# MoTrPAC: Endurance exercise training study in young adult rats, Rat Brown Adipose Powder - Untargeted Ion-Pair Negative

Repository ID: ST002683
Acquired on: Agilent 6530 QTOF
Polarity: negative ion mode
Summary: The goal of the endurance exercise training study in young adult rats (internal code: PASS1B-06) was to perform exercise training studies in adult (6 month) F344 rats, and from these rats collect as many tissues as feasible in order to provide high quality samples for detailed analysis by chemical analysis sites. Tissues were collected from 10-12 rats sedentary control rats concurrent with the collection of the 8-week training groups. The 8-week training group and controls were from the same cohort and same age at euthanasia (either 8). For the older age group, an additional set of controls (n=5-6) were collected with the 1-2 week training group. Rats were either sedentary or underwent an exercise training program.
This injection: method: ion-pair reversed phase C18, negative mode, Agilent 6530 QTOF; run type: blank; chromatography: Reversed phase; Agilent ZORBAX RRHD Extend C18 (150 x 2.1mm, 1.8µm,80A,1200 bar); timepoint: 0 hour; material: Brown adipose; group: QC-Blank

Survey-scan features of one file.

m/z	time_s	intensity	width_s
243.900	729	4.0e3	22
814.753	729	4.0e3	13
729.775	729	3.7e3	14
389.865	729	2.7e3	9
723.052	729	2.0e3	9
723.758	729	1.7e3	10
893.709	729	1.6e3	7
580.988	729	1.5e3	7
644.798	730	4.3e3	12
984.707	730	2.9e3	18
899.730	730	2.7e3	14
237.951	730	2.4e3	17
240.924	730	2.0e3	16
319.954	730	1.8e3	12
808.735	730	1.7e3	8
430.328	731	2.4e3	5
245.896	731	2.2e3	6
236.972	731	1.9e3	14
449.007	731	1.5e3	12
119.036	734	1.9e3	11
341.008	734	1.6e3	9
424.051	735	2.3e3	7
723.133	735	2.1e3	9
383.291	735	1.6e3	8
445.025	736	1.7e3	13
192.990	737	1.7e3	11
427.354	738	2.6e3	6
380.281	738	2.0e3	6
212.996	738	1.6e3	9
905.747	739	4.0e3	49
386.229	739	2.5e3	7
403.015	740	1.5e3	13
381.017	741	2.2e3	10
295.127	741	1.8e3	5
343.260	742	2.6e3	7
226.145	742	2.4e3	6
311.121	742	1.9e3	5
947.024	742	1.7e3	17
410.052	743	3.2e3	6
405.081	743	2.5e3	7
